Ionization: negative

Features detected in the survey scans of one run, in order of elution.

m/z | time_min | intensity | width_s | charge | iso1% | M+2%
308.792 | 2.53 | 1.3e1 | 10 | - | - | -
145.901 | 2.58 | 1.4e1 | 21 | - | - | -
187.887 | 2.58 | 1.1e1 | 9 | - | - | -
301.802 | 2.62 | 1.3e1 | 7 | - | - | -
612.157 | 2.65 | 1.8e1 | 21 | - | - | -
247.939 | 2.65 | 1.6e1 | 17 | - | - | -
298.796 | 2.65 | 8.1e0 | 5 | - | - | -
184.892 | 2.67 | 1.0e1 | 7 | - | - | -
276.971 | 2.70 | 1.2e1 | 7 | - | - | -
142.898 | 2.77 | 1.3e1 | 26 | - | - | -
187.888 | 2.77 | 1.1e1 | 6 | - | - | -
302.787 | 2.79 | 1.5e1 | 10 | - | - | -
220.830 | 2.81 | 1.5e1 | 8 | - | - | -
184.889 | 2.81 | 8.1e0 | 7 | - | - | -
370.031 | 2.84 | 1.5e1 | 6 | - | - | -
299.783 | 2.84 | 9.1e0 | 9 | - | - | -
713.046 | 2.86 | 1.6e1 | 10 | - | - | -
669.071 | 2.86 | 1.4e1 | 5 | - | - | -
143.899 | 2.91 | 1.8e1 | 41 | - | - | -
734.000 | 2.91 | 1.3e1 | 6 | - | - | -
247.944 | 2.94 | 1.8e1 | 20 | - | - | -
240.870 | 2.96 | 1.5e1 | 6 | - | - | -
786.128 | 2.96 | 1.2e1 | 6 | - | - | -
667.070 | 2.98 | 1.2e1 | 6 | - | - | -
449.722 | 2.98 | 5.1e0 | 8 | - | - | -
144.899 | 2.99 | 1.8e1 | 23 | - | - | -
148.906 | 2.99 | 1.5e1 | 6 | - | - | -
116.930 | 2.99 | 1.0e1 | 29 | - | - | -
220.825 | 3.01 | 1.4e1 | 5 | - | - | -
115.919 | 3.01 | 6.1e0 | 11 | - | - | -
306.786 | 3.04 | 1.8e1 | 5 | - | - | -
247.940 | 3.04 | 1.5e1 | 7 | - | - | -
342.848 | 3.04 | 7.1e0 | 5 | - | - | -
188.884 | 3.08 | 1.2e1 | 12 | - | - | -
154.902 | 3.09 | 8.1e0 | 9 | - | - | -
216.833 | 3.15 | 6.1e0 | 8 | - | - | -
577.046 | 3.16 | 1.2e1 | 7 | - | - | -
308.789 | 3.18 | 8.1e0 | 4 | - | - | -
148.903 | 3.21 | 1.5e1 | 23 | - | - | -
116.931 | 3.23 | 1.3e1 | 8 | - | - | -
144.902 | 3.25 | 1.5e1 | 9 | - | - | -
401.798 | 3.25 | 9.1e0 | 8 | - | - | -
187.892 | 3.25 | 8.5e0 | 7 | - | - | -
308.790 | 3.37 | 1.3e1 | 6 | - | - | -
308.778 | 3.45 | 1.3e1 | 5 | - | - | -
190.887 | 3.47 | 1.3e1 | 7 | - | - | -
300.784 | 3.49 | 1.7e1 | 8 | - | - | -
842.145 | 3.49 | 6.1e0 | 9 | - | - | -
135.048 | 3.52 | 1.8e1 | 6 | - | - | -
680.233 | 3.54 | 1.5e1 | 6 | - | - | -
1072.547 | 3.54 | 8.1e0 | 6 | - | - | -
728.159 | 3.55 | 1.1e1 | 8 | - | - | -
115.921 | 3.55 | 9.1e0 | 14 | - | - | -
102.935 | 3.57 | 7.9e0 | 7 | - | - | -
190.891 | 3.59 | 1.8e1 | 6 | - | - | -
247.943 | 3.59 | 1.5e1 | 6 | - | - | -
142.897 | 3.59 | 1.3e1 | 6 | - | - | -
306.785 | 3.64 | 1.9e1 | 11 | - | - | -
140.904 | 3.66 | 1.4e1 | 9 | - | - | -
140.901 | 3.67 | 1.8e1 | 32 | - | - | -
137.011 | 3.71 | 1.5e1 | 13 | - | - | -
140.900 | 3.91 | 1.4e1 | 11 | - | - | -
306.081 | 3.98 | 1.5e1 | 4 | - | - | -
305.791 | 4.01 | 1.7e1 | 9 | - | - | -
142.902 | 4.03 | 1.3e1 | 5 | - | - | -
143.900 | 4.05 | 1.8e1 | 16 | - | - | -
115.925 | 4.05 | 9.1e0 | 6 | - | - | -
531.073 | 4.10 | 1.1e1 | 9 | - | - | -
247.940 | 4.17 | 1.5e1 | 15 | - | - | -
148.901 | 4.18 | 1.8e1 | 19 | - | - | -
145.899 | 4.18 | 1.5e1 | 22 | - | - | -
641.089 | 4.18 | 1.2e1 | 9 | - | - | -
302.793 | 4.20 | 1.8e1 | 5 | - | - | -
142.901 | 4.32 | 1.8e1 | 12 | - | - | -
247.945 | 4.35 | 1.6e1 | 8 | - | - | -
799.232 | 4.35 | 5.1e0 | 5 | - | - | -
148.903 | 4.37 | 1.2e1 | 8 | - | - | -
344.871 | 4.39 | 1.2e1 | 9 | - | - | -
839.271 | 4.42 | 1.1e1 | 7 | - | - | -
483.261 | 4.42 | 9.1e0 | 7 | - | - | -
143.901 | 4.46 | 1.8e1 | 29 | - | - | -
247.941 | 4.57 | 1.4e1 | 17 | - | - | -
308.790 | 4.61 | 1.4e1 | 12 | - | - | -
930.249 | 4.61 | 8.1e0 | 8 | - | - | -
259.826 | 4.61 | 7.8e0 | 6 | - | - | -
305.782 | 4.64 | 1.6e1 | 11 | - | - | -
142.900 | 4.64 | 1.3e1 | 14 | - | - | -
148.902 | 4.64 | 1.3e1 | 15 | - | - | -
187.887 | 4.64 | 1.1e1 | 7 | - | - | -
473.127 | 4.68 | 1.3e1 | 7 | - | - | -
303.786 | 4.68 | 1.2e1 | 6 | - | - | -
429.811 | 4.69 | 1.1e1 | 10 | - | - | -
145.902 | 4.71 | 1.8e1 | 15 | - | - | -
240.872 | 4.71 | 1.4e1 | 6 | - | - | -
148.902 | 4.71 | 1.3e1 | 15 | - | - | -
307.790 | 4.73 | 1.2e1 | 14 | - | - | -
142.896 | 4.74 | 1.3e1 | 16 | - | - | -
188.891 | 4.76 | 1.2e1 | 15 | - | - | -
137.010 | 4.78 | 1.7e1 | 9 | - | - | -
409.108 | 4.80 | 1.3e1 | 11 | - | - | -
262.902 | 4.95 | 1.8e1 | 4 | - | - | -
187.891 | 4.97 | 1.7e1 | 6 | - | - | -
305.795 | 4.98 | 1.8e1 | 18 | - | - | -
145.899 | 5.00 | 1.7e1 | 11 | - | - | -
611.145 | 5.03 | 1.5e1 | 8 | - | - | -
506.137 | 5.03 | 1.2e1 | 4 | - | - | -
148.902 | 5.05 | 1.6e1 | 4 | - | - | -
349.190 | 5.07 | 1.2e1 | 6 | - | - | -
145.901 | 5.08 | 1.5e1 | 19 | - | - | -
662.113 | 5.08 | 1.2e1 | 8 | - | - | -
238.864 | 5.08 | 9.1e0 | 6 | - | - | -
262.820 | 5.08 | 8.6e0 | 6 | - | - | -
308.785 | 5.10 | 1.3e1 | 14 | - | - | -
137.013 | 5.14 | 1.7e1 | 10 | - | - | -
676.055 | 5.15 | 1.1e1 | 8 | - | - | -
100.933 | 5.19 | 7.3e0 | 6 | - | - | -
537.331 | 5.20 | 1.5e1 | 16 | - | - | -
270.874 | 5.20 | 1.4e1 | 12 | - | - | -
216.832 | 5.20 | 7.1e0 | 5 | - | - | -
761.268 | 5.24 | 1.8e1 | 7 | - | - | -
551.170 | 5.24 | 1.8e1 | 4 | - | - | -
680.972 | 5.24 | 1.6e1 | 5 | - | - | -
555.082 | 5.24 | 1.1e1 | 5 | - | - | -
611.150 | 5.25 | 1.6e1 | 9 | - | - | -
429.807 | 5.29 | 1.1e1 | 9 | - | - | -
321.199 | 5.36 | 1.2e1 | 5 | - | - | -
183.013 | 5.36 | 1.1e1 | 11 | - | - | -
148.903 | 5.39 | 1.7e1 | 18 | - | - | -
683.075 | 5.39 | 1.2e1 | 8 | - | - | -
695.091 | 5.41 | 1.7e1 | 4 | - | - | -
137.010 | 5.42 | 1.8e1 | 43 | - | - | -
621.343 | 5.44 | 6.1e0 | 7 | - | - | -
681.396 | 5.48 | 1.4e1 | 8 | - | - | -
303.792 | 5.48 | 1.2e1 | 9 | - | - | -
301.796 | 5.48 | 1.0e1 | 12 | - | - | -
146.936 | 5.48 | 8.2e0 | 9 | - | - | -
142.901 | 5.49 | 1.6e1 | 6 | - | - | -
385.149 | 5.49 | 1.2e1 | 10 | - | - | -
187.893 | 5.54 | 1.6e1 | 9 | - | - | -
102.944 | 5.58 | 1.2e1 | 6 | - | - | -
240.873 | 5.58 | 1.0e1 | 14 | - | - | -
220.835 | 5.63 | 1.5e1 | 9 | - | - | -
457.812 | 5.63 | 1.0e1 | 4 | - | - | -
535.164 | 5.63 | 5.1e0 | 8 | - | - | -
300.880 | 5.65 | 7.1e0 | 7 | - | - | -
188.887 | 5.66 | 1.5e1 | 12 | - | - | -
100.934 | 5.66 | 1.0e1 | 11 | - | - | -
340.864 | 5.68 | 1.0e1 | 6 | - | - | -
234.877 | 5.70 | 4.1e0 | 8 | - | - | -
148.900 | 5.71 | 1.6e1 | 8 | - | - | -
307.793 | 5.71 | 1.6e1 | 10 | - | - | -
597.104 | 5.71 | 1.1e1 | 4 | - | - | -
644.208 | 5.71 | 7.1e0 | 5 | - | - | -
344.859 | 5.73 | 1.3e1 | 8 | - | - | -
601.097 | 5.73 | 9.1e0 | 4 | - | - | -
844.203 | 5.73 | 6.1e0 | 6 | - | - | -
214.829 | 5.75 | 6.1e0 | 12 | - | - | -
146.940 | 5.76 | 1.1e1 | 15 | - | - | -
237.873 | 5.80 | 8.1e0 | 11 | - | - | -
222.828 | 5.80 | 8.1e0 | 12 | - | - | -
663.062 | 5.82 | 8.1e0 | 5 | - | - | -
707.024 | 5.83 | 6.0e0 | 9 | - | - | -
148.904 | 5.87 | 1.7e1 | 24 | - | - | -
240.869 | 5.87 | 9.8e0 | 5 | - | - | -
102.932 | 5.88 | 9.3e0 | 9 | - | - | -
189.887 | 5.88 | 8.1e0 | 7 | - | - | -
184.889 | 5.92 | 1.7e1 | 3 | - | - | -
579.013 | 5.92 | 6.1e0 | 8 | - | - | -
258.831 | 5.92 | 6.1e0 | 6 | - | - | -
247.944 | 5.93 | 1.3e1 | 7 | - | - | -
520.330 | 5.93 | 1.1e1 | 8 | - | - | -
188.891 | 5.95 | 9.1e0 | 6 | - | - | -
259.834 | 5.95 | 8.1e0 | 11 | - | - | -
174.867 | 5.97 | 9.1e0 | 26 | - | - | -
260.824 | 6.00 | 9.1e0 | 14 | - | - | -
100.936 | 6.00 | 8.1e0 | 12 | - | - | -
306.790 | 6.02 | 1.6e1 | 8 | - | - | -
301.790 | 6.04 | 1.5e1 | 11 | - | - | -
298.792 | 6.05 | 9.1e0 | 9 | - | - | -
817.337 | 6.07 | 1.6e1 | 8 | - | - | -
342.861 | 6.07 | 7.1e0 | 7 | - | - | -
619.335 | 6.09 | 1.7e1 | 15 | - | - | -
146.933 | 6.09 | 9.2e0 | 7 | - | - | -
611.145 | 6.14 | 1.3e1 | 9 | - | - | -
187.886 | 6.14 | 1.3e1 | 7 | - | - | -
532.746 | 6.14 | 6.9e0 | 11 | - | - | -
148.900 | 6.16 | 1.8e1 | 8 | - | - | -
223.063 | 6.19 | 1.1e1 | 13 | - | - | -
316.875 | 6.21 | 1.0e1 | 12 | - | - | -
318.762 | 6.21 | 6.1e0 | 7 | - | - | -
303.785 | 6.22 | 1.4e1 | 8 | - | - | -
140.902 | 6.24 | 1.6e1 | 12 | - | - | -
142.898 | 6.26 | 1.6e1 | 57 | - | - | -
188.894 | 6.26 | 9.1e0 | 12 | - | - | -
188.889 | 6.29 | 1.2e1 | 10 | - | - | -
247.943 | 6.29 | 1.2e1 | 4 | - | - | -
542.738 | 6.29 | 6.1e0 | 10 | - | - | -
302.785 | 6.31 | 1.7e1 | 7 | - | - | -
246.941 | 6.31 | 1.7e1 | 18 | - | - | -
306.785 | 6.33 | 1.5e1 | 7 | - | - | -
301.791 | 6.33 | 1.3e1 | 15 | - | - | -
259.832 | 6.33 | 1.0e1 | 4 | - | - | -
222.840 | 6.33 | 9.1e0 | 12 | - | - | -
739.030 | 6.33 | 8.1e0 | 8 | - | - | -
308.785 | 6.34 | 1.8e1 | 9 | - | - | -
135.119 | 6.36 | 1.3e1 | 6 | - | - | -
636.107 | 6.36 | 1.0e1 | 8 | - | - | -
422.042 | 6.38 | 9.1e0 | 4 | - | - | -
146.937 | 6.39 | 1.2e1 | 11 | - | - | -
117.925 | 6.39 | 1.1e1 | 7 | - | - | -
103.921 | 6.41 | 8.1e0 | 18 | - | - | -
217.833 | 6.43 | 9.1e0 | 14 | - | - | -
416.761 | 6.43 | 6.1e0 | 8 | - | - | -
220.832 | 6.44 | 1.5e1 | 17 | - | - | -
187.894 | 6.44 | 1.1e1 | 5 | - | - | -
184.892 | 6.44 | 1.1e1 | 19 | - | - | -
188.885 | 6.50 | 1.1e1 | 15 | - | - | -
188.890 | 6.53 | 1.4e1 | 20 | - | - | -
397.035 | 6.55 | 5.1e0 | 7 | - | - | -
447.822 | 6.56 | 7.1e0 | 9 | - | - | -
563.341 | 6.56 | 6.1e0 | 9 | - | - | -
240.864 | 6.58 | 9.1e0 | 5 | - | - | -
366.716 | 6.58 | 7.1e0 | 3 | - | - | -
261.829 | 6.60 | 1.3e1 | 5 | - | - | -
174.865 | 6.60 | 1.0e1 | 11 | - | - | -
429.809 | 6.60 | 1.0e1 | 8 | - | - | -
258.820 | 6.60 | 5.1e0 | 10 | - | - | -
672.126 | 6.61 | 1.2e1 | 5 | - | - | -
187.891 | 6.61 | 1.0e1 | 13 | - | - | -
223.099 | 6.63 | 1.6e1 | 5 | - | - | -
300.798 | 6.65 | 1.6e1 | 8 | - | - | -
256.829 | 6.65 | 9.8e0 | 18 | - | - | -
219.830 | 6.67 | 7.1e0 | 7 | - | - | -
302.784 | 6.68 | 1.5e1 | 8 | - | - | -
102.936 | 6.68 | 1.3e1 | 9 | - | - | -
186.885 | 6.68 | 5.1e0 | 6 | - | - | -
100.935 | 6.70 | 1.7e1 | 9 | - | - | -
247.939 | 6.73 | 1.4e1 | 17 | - | - | -
239.875 | 6.73 | 7.1e0 | 9 | - | - | -
238.880 | 6.73 | 6.1e0 | 8 | - | - | -
429.805 | 6.75 | 1.4e1 | 13 | - | - | -
117.930 | 6.78 | 1.1e1 | 19 | - | - | -
401.807 | 6.78 | 1.0e1 | 9 | - | - | -
187.887 | 6.78 | 1.0e1 | 10 | - | - | -
264.817 | 6.78 | 8.1e0 | 7 | - | - | -
222.834 | 6.80 | 1.1e1 | 9 | - | - | -
299.795 | 6.80 | 7.1e0 | 6 | - | - | -
175.887 | 6.82 | 5.9e0 | 8 | - | - | -
174.870 | 6.85 | 1.4e1 | 13 | - | - | -
240.866 | 6.85 | 7.2e0 | 8 | - | - | -
103.922 | 6.85 | 5.1e0 | 12 | - | - | -
304.789 | 6.87 | 1.7e1 | 7 | - | - | -
480.260 | 6.87 | 1.6e1 | 9 | - | - | -
357.722 | 6.89 | 5.1e0 | 8 | - | - | -
262.823 | 6.90 | 1.3e1 | 14 | - | - | -
184.890 | 6.90 | 1.0e1 | 8 | - | - | -
401.815 | 6.90 | 8.5e0 | 9 | - | - | -
306.789 | 6.92 | 1.6e1 | 12 | - | - | -
240.871 | 6.92 | 1.2e1 | 5 | - | - | -
447.800 | 6.92 | 6.7e0 | 5 | - | - | -
308.785 | 6.94 | 1.4e1 | 13 | - | - | -
345.867 | 6.94 | 6.1e0 | 9 | - | - | -
249.807 | 6.95 | 5.1e0 | 12 | - | - | -
247.940 | 6.99 | 1.4e1 | 10 | - | - | -
263.832 | 6.99 | 5.1e0 | 8 | - | - | -
214.834 | 7.01 | 7.1e0 | 15 | - | - | -
118.933 | 7.01 | 4.1e0 | 9 | - | - | -
450.704 | 7.01 | 3.0e0 | 9 | - | - | -
190.887 | 7.02 | 1.4e1 | 22 | - | - | -
239.876 | 7.06 | 4.1e0 | 6 | - | - | -
402.820 | 7.07 | 8.1e0 | 8 | - | - | -
259.825 | 7.09 | 8.1e0 | 10 | - | - | -
142.900 | 7.12 | 1.7e1 | 19 | - | - | -
102.946 | 7.12 | 1.7e1 | 7 | - | - | -
188.887 | 7.12 | 1.0e1 | 28 | - | - | -
264.821 | 7.12 | 9.1e0 | 10 | - | - | -
611.125 | 7.12 | 7.1e0 | 8 | - | - | -
245.812 | 7.14 | 6.1e0 | 11 | - | - | -
103.923 | 7.16 | 5.4e0 | 8 | - | - | -
753.358 | 7.18 | 5.0e0 | 6 | - | - | -
344.865 | 7.19 | 1.6e1 | 9 | - | - | -
238.867 | 7.21 | 6.1e0 | 7 | - | - | -
729.523 | 7.21 | 3.0e0 | 7 | - | - | -
306.788 | 7.23 | 1.6e1 | 11 | - | - | -
176.859 | 7.23 | 8.1e0 | 5 | - | - | -
175.877 | 7.23 | 7.1e0 | 7 | - | - | -
118.926 | 7.23 | 4.1e0 | 13 | - | - | -
190.891 | 7.24 | 1.4e1 | 14 | - | - | -
220.833 | 7.28 | 1.6e1 | 13 | - | - | -
142.897 | 7.31 | 1.8e1 | 45 | - | - | -
102.950 | 7.31 | 1.3e1 | 11 | - | - | -
238.876 | 7.31 | 6.1e0 | 8 | - | - | -
308.789 | 7.33 | 1.8e1 | 5 | - | - | -
117.928 | 7.33 | 1.6e1 | 28 | - | - | -
708.374 | 7.33 | 1.2e1 | 6 | - | - | -
247.940 | 7.33 | 1.1e1 | 12 | - | - | -
416.759 | 7.33 | 5.1e0 | 5 | - | - | -
189.853 | 7.33 | 4.1e0 | 8 | - | - | -
248.941 | 7.35 | 1.7e1 | 11 | - | - | -
187.891 | 7.35 | 1.4e1 | 34 | - | - | -
100.933 | 7.36 | 1.2e1 | 9 | - | - | -
628.698 | 7.36 | 3.0e0 | 7 | - | - | -
344.869 | 7.38 | 1.8e1 | 5 | - | - | -
461.790 | 7.38 | 8.1e0 | 8 | - | - | -
262.820 | 7.38 | 6.1e0 | 8 | - | - | -
190.889 | 7.40 | 1.5e1 | 18 | - | - | -
102.933 | 7.40 | 9.5e0 | 7 | - | - | -
476.097 | 7.40 | 7.1e0 | 9 | - | - | -
148.905 | 7.41 | 1.5e1 | 7 | - | - | -
316.873 | 7.43 | 8.6e0 | 14 | - | - | -
188.887 | 7.45 | 1.1e1 | 11 | - | - | -
237.875 | 7.45 | 6.1e0 | 9 | - | - | -
308.787 | 7.48 | 1.2e1 | 7 | - | - | -
146.943 | 7.48 | 1.1e1 | 12 | - | - | -
527.728 | 7.48 | 5.1e0 | 8 | - | - | -
401.807 | 7.50 | 1.0e1 | 16 | - | - | -
184.886 | 7.52 | 9.0e0 | 7 | - | - | -
186.931 | 7.52 | 4.1e0 | 6 | - | - | -
187.891 | 7.53 | 1.2e1 | 19 | - | - | -
342.849 | 7.55 | 1.0e1 | 11 | - | - | -
100.935 | 7.58 | 1.6e1 | 22 | - | - | -
187.884 | 7.58 | 1.0e1 | 8 | - | - | -
302.789 | 7.60 | 1.5e1 | 10 | - | - | -
261.823 | 7.60 | 9.1e0 | 6 | - | - | -
148.901 | 7.62 | 1.7e1 | 11 | - | - | -
427.807 | 7.62 | 7.1e0 | 7 | - | - | -
642.652 | 7.62 | 4.1e0 | 12 | - | - | -
246.942 | 7.63 | 1.7e1 | 9 | - | - | -
270.868 | 7.63 | 1.3e1 | 10 | - | - | -
216.835 | 7.63 | 9.1e0 | 6 | - | - | -
492.733 | 7.65 | 6.1e0 | 11 | - | - | -
304.789 | 7.67 | 1.4e1 | 15 | - | - | -
174.867 | 7.69 | 1.4e1 | 6 | - | - | -
112.990 | 7.69 | 9.1e0 | 11 | - | - | -
154.948 | 7.69 | 5.1e0 | 9 | - | - | -
392.815 | 7.70 | 8.1e0 | 11 | - | - | -
146.942 | 7.72 | 1.1e1 | 7 | - | - | -
305.790 | 7.74 | 1.7e1 | 7 | - | - | -
188.885 | 7.74 | 1.2e1 | 15 | - | - | -
189.895 | 7.74 | 7.1e0 | 10 | - | - | -
117.931 | 7.75 | 1.0e1 | 21 | - | - | -
129.934 | 7.75 | 7.5e0 | 10 | - | - | -
103.919 | 7.75 | 7.4e0 | 5 | - | - | -
308.797 | 7.75 | 7.1e0 | 7 | - | - | -
186.932 | 7.75 | 3.0e0 | 10 | - | - | -
192.890 | 7.77 | 6.1e0 | 10 | - | - | -
201.152 | 7.79 | 5.1e0 | 13 | - | - | -
258.824 | 7.80 | 7.1e0 | 10 | - | - | -
532.740 | 7.80 | 6.1e0 | 12 | - | - | -
190.889 | 7.82 | 1.3e1 | 5 | - | - | -
250.865 | 7.82 | 6.1e0 | 9 | - | - | -
113.925 | 7.82 | 4.1e0 | 8 | - | - | -
246.943 | 7.84 | 1.5e1 | 10 | - | - | -
519.110 | 7.84 | 6.6e0 | 8 | - | - | -
344.863 | 7.87 | 1.6e1 | 9 | - | - | -
240.869 | 7.87 | 1.0e1 | 15 | - | - | -
216.832 | 7.87 | 8.1e0 | 6 | - | - | -
307.796 | 7.89 | 1.2e1 | 17 | - | - | -
104.932 | 7.89 | 7.1e0 | 21 | - | - | -
237.873 | 7.89 | 5.1e0 | 11 | - | - | -
117.927 | 7.91 | 1.3e1 | 13 | - | - | -
188.888 | 7.91 | 1.1e1 | 13 | - | - | -
102.934 | 7.91 | 1.1e1 | 11 | - | - | -
264.821 | 7.91 | 8.1e0 | 17 | - | - | -
190.892 | 7.92 | 1.6e1 | 8 | - | - | -
250.948 | 7.94 | 1.6e1 | 18 | - | - | -
344.868 | 7.94 | 1.5e1 | 11 | - | - | -
340.865 | 7.96 | 1.0e1 | 13 | - | - | -
114.934 | 7.96 | 7.1e0 | 7 | - | - | -
588.062 | 7.96 | 6.1e0 | 6 | - | - | -
237.873 | 7.96 | 5.1e0 | 11 | - | - | -
403.052 | 7.97 | 1.2e1 | 6 | - | - | -
401.809 | 7.97 | 8.1e0 | 7 | - | - | -
505.733 | 7.97 | 5.1e0 | 8 | - | - | -
517.118 | 7.99 | 1.3e1 | 5 | - | - | -
154.948 | 7.99 | 7.1e0 | 12 | - | - | -
529.699 | 7.99 | 7.0e0 | 7 | - | - | -
189.896 | 7.99 | 5.2e0 | 10 | - | - | -
259.826 | 8.01 | 9.1e0 | 15 | - | - | -
270.869 | 8.03 | 1.0e1 | 10 | - | - | -
112.989 | 8.03 | 9.1e0 | 8 | - | - | -
187.896 | 8.03 | 6.1e0 | 6 | - | - | -
667.008 | 8.04 | 1.2e1 | 10 | - | - | -
301.783 | 8.04 | 6.1e0 | 12 | - | - | -
102.951 | 8.06 | 1.3e1 | 10 | - | - | -
186.892 | 8.06 | 1.0e1 | 16 | - | - | -
612.076 | 8.06 | 5.2e0 | 5 | - | - | -
298.797 | 8.08 | 7.1e0 | 6 | - | - | -
175.865 | 8.08 | 5.3e0 | 9 | - | - | -
101.928 | 8.08 | 4.1e0 | 7 | - | - | -
243.822 | 8.08 | 3.0e0 | 8 | - | - | -
316.873 | 8.11 | 1.1e1 | 11 | - | - | -
587.063 | 8.11 | 8.0e0 | 10 | - | - | -
148.901 | 8.14 | 1.7e1 | 17 | - | - | -
529.694 | 8.14 | 6.2e0 | 6 | - | - | -
214.837 | 8.16 | 6.1e0 | 11 | - | - | -
412.744 | 8.21 | 5.1e0 | 8 | - | - | -
300.793 | 8.23 | 1.3e1 | 8 | - | - | -
192.894 | 8.23 | 1.2e1 | 7 | - | - | -
189.890 | 8.23 | 6.2e0 | 18 | - | - | -
